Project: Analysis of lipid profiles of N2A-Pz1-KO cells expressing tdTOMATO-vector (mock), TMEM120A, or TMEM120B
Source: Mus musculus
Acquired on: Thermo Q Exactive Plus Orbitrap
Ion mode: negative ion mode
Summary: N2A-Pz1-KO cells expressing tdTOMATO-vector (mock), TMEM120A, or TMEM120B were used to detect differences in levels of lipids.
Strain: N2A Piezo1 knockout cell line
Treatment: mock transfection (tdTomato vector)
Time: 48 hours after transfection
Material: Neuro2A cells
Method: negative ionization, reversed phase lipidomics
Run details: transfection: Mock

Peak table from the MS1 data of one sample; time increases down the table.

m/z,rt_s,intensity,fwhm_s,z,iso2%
269.088,810,6.2e4,12,-,-
313.165,810,6.1e4,8,-,-
464.335,810,3.2e5,5,-,-
816.294,810,3.1e5,10,1,-
558.466,810,2.7e5,8,1,-
219.028,810,2.3e5,10,-,-
863.333,810,2.3e5,9,1,-
488.379,810,2.2e5,9,1,-
721.290,810,1.9e5,7,-,-
586.375,810,1.7e5,6,-,-
755.957,810,1.6e5,4,-,-
587.371,810,1.5e5,7,-,-
1161.737,810,1.4e5,12,1,-
948.599,810,1.4e5,8,-,-
217.035,810,1.4e5,9,-,-
477.372,810,1.2e5,8,-,-
239.060,810,9.5e4,19,-,-
759.502,810,9.1e4,18,-,-
585.379,810,8.4e4,7,-,-
492.350,810,8.1e4,7,-,-
261.042,810,7.9e4,8,-,-
781.580,810,7.7e4,9,-,-
745.520,810,6.6e4,7,-,-
253.145,810,6.5e4,11,-,-
532.386,810,5.5e4,7,-,-
928.609,810,5.4e4,7,-,-
959.650,810,5.3e4,6,-,-
694.272,811,3.4e5,6,-,-
828.578,811,3.0e5,10,-,-
435.315,811,1.9e5,8,1,-
527.431,811,1.6e5,10,1,-
467.244,811,1.4e5,16,-,-
904.605,811,1.3e5,9,-,-
567.356,811,1.2e5,8,-,-
925.600,811,1.1e5,11,-,-
696.268,811,1.0e5,5,-,-
432.868,811,9.5e4,19,-,-
511.335,811,8.6e4,10,-,-
622.586,811,8.5e4,7,-,-
519.365,811,7.8e4,6,-,-
211.134,811,6.9e4,8,-,-
864.637,811,6.8e4,13,-,-
316.908,811,4.5e4,6,-,-
490.379,811,2.8e5,8,-,-
873.639,811,1.6e5,7,-,-
780.251,811,1.5e5,5,-,-
814.595,811,1.4e5,10,-,-
510.340,811,1.0e5,9,-,-
479.323,811,1.0e5,15,-,-
293.176,811,9.2e4,8,-,-
213.150,811,7.5e4,35,-,-
783.519,811,6.7e4,10,-,-
341.333,812,3.0e5,10,-,-
266.151,812,2.0e5,13,-,-
752.540,812,1.6e5,8,-,-
871.619,812,1.3e5,10,-,-
877.610,812,1.2e5,7,-,-
807.269,812,1.1e5,6,-,-
558.364,812,7.9e4,6,-,-
769.691,812,7.2e4,3,-,-
618.378,812,6.8e4,8,-,-
648.497,812,2.8e5,7,1,-
762.568,812,2.1e5,9,-,-
692.452,812,2.0e5,10,1,-
375.303,812,1.8e5,7,-,-
818.550,812,9.4e4,7,-,-
655.389,812,8.5e4,9,-,-
561.378,812,7.4e4,7,-,-
896.617,812,6.7e4,11,-,-
279.127,812,6.3e4,8,-,-
806.301,812,6.2e4,7,-,-
835.591,812,6.1e4,9,-,-
453.395,812,5.7e4,4,-,-
219.030,812,5.3e4,15,-,-
580.364,813,1.8e5,8,-,-
829.581,813,1.5e5,12,-,-
621.583,813,1.4e5,11,-,-
736.478,813,1.3e5,8,-,-
499.473,813,1.2e5,13,-,-
870.530,813,1.2e5,8,1,-
531.466,813,9.9e4,5,-,-
815.599,813,7.3e4,4,-,-
860.594,813,6.8e4,7,-,-
461.015,813,6.3e4,10,-,-
855.273,813,5.3e4,5,-,-
713.514,813,5.0e4,4,-,-
401.344,813,2.2e5,10,-,-
838.600,813,1.7e5,8,-,-
753.543,813,1.6e5,9,-,-
720.322,813,1.4e5,10,-,-
836.315,813,1.1e5,8,-,-
845.570,813,1.0e5,11,-,-
514.492,813,9.0e4,11,-,-
399.348,813,9.0e4,13,-,-
232.975,813,5.9e4,4,-,-
343.285,813,4.7e4,6,-,-
847.534,814,1.4e5,8,-,-
401.319,814,1.3e5,4,-,-
834.588,814,1.2e5,9,-,-
920.625,814,1.2e5,7,-,-
763.572,814,1.2e5,10,-,-
1056.896,814,6.4e4,3,-,-
763.590,814,5.9e4,7,-,-
393.374,814,3.6e5,19,-,-
924.597,814,2.2e5,10,-,-
800.584,814,2.1e5,13,1,-
447.346,814,1.8e5,8,-,-
780.333,814,1.1e5,10,-,-
708.547,814,1.1e5,6,-,-
724.520,814,9.1e4,6,-,-
1072.894,814,8.3e4,4,-,-
232.048,814,7.4e4,3,-,-
663.536,814,7.2e4,5,-,-
558.485,815,1.8e5,6,-,-
845.604,815,1.6e5,11,-,-
728.533,815,1.6e5,7,-,-
869.230,815,1.1e5,5,-,-
839.604,815,9.6e4,9,-,-
581.873,815,7.7e4,8,-,-
780.566,815,6.6e4,6,-,-
279.164,815,5.8e4,5,-,-
327.180,815,5.7e4,8,-,-
824.583,815,2.9e5,12,-,-
846.530,815,2.9e5,7,-,-
427.360,815,1.0e5,8,-,-
912.597,815,8.6e4,6,-,-
774.539,815,7.1e4,8,-,-
905.613,815,7.1e4,7,-,-
901.620,815,6.4e4,4,-,-
427.054,815,5.8e4,2,-,-
952.291,816,2.2e5,9,1,-
859.591,816,1.9e5,8,-,-
486.898,816,9.9e4,17,-,-
884.603,816,9.7e4,7,-,-
1130.750,816,9.6e4,5,-,-
461.331,816,8.4e4,4,-,-
1121.749,816,7.7e4,2,-,-
253.145,816,7.1e4,7,-,-
520.351,816,5.6e4,7,-,-
756.459,816,5.4e4,7,-,-
1173.762,816,2.7e5,11,-,-
934.639,816,2.6e5,6,1,-
430.871,816,2.1e5,39,-,-
1130.248,816,1.9e5,3,-,-
634.409,816,1.5e5,12,-,-
445.351,816,1.4e5,9,-,-
490.892,816,1.4e5,16,-,-
257.240,816,8.4e4,12,-,-
956.587,816,7.6e4,5,-,-
914.651,816,6.1e4,4,-,-
1187.752,816,5.9e4,3,-,-
892.280,817,3.1e5,8,1,-
492.889,817,7.4e4,4,-,-
822.528,817,5.9e4,6,-,-
851.604,817,1.9e5,11,-,-
786.613,817,1.6e5,13,-,-
1163.752,817,1.5e5,16,-,-
591.572,817,1.1e5,8,-,-
431.048,817,7.5e4,5,-,-
443.066,817,6.4e4,6,-,-
864.615,817,5.4e4,4,-,-
1165.760,817,5.2e4,4,-,-
513.489,818,2.0e5,10,-,-
1129.746,818,1.2e5,6,-,-
962.332,818,9.4e4,6,-,-
839.624,818,6.3e4,4,-,-
580.397,818,5.8e4,4,-,-
661.518,818,1.6e5,18,-,-
482.327,818,1.1e5,17,-,-
718.539,818,9.3e4,6,-,-
885.606,818,7.3e4,6,-,-
313.078,818,6.9e4,6,-,-
1143.757,819,2.1e5,9,-,-
1174.766,819,2.0e5,13,-,-
511.484,819,1.2e5,9,-,-
1098.908,819,1.0e5,6,1,-
982.601,819,8.8e4,7,-,-
241.020,819,8.0e4,10,-,-
787.616,819,7.8e4,7,-,-
819.342,819,7.2e4,3,-,-
318.905,819,6.3e4,7,-,-
746.550,819,4.9e4,4,-,-
427.054,819,4.9e4,2,-,-
952.267,819,1.6e5,11,1,36
651.949,819,1.1e5,7,-,-
471.367,819,9.0e4,9,-,-
574.488,819,8.6e4,4,-,-
834.304,819,8.2e4,9,-,-
943.632,819,4.7e4,5,-,-
1142.753,820,2.5e5,7,2,-
765.587,820,1.0e5,6,-,-
515.430,820,8.6e4,7,-,-
651.912,820,7.9e4,9,-,-
513.414,820,7.7e4,8,-,-
788.978,820,5.8e4,8,-,-
625.497,820,5.6e4,5,-,-
745.537,820,1.1e5,4,-,-
817.636,821,6.5e4,5,-,-
722.534,821,5.5e4,4,-,-
960.353,821,1.2e5,7,-,-
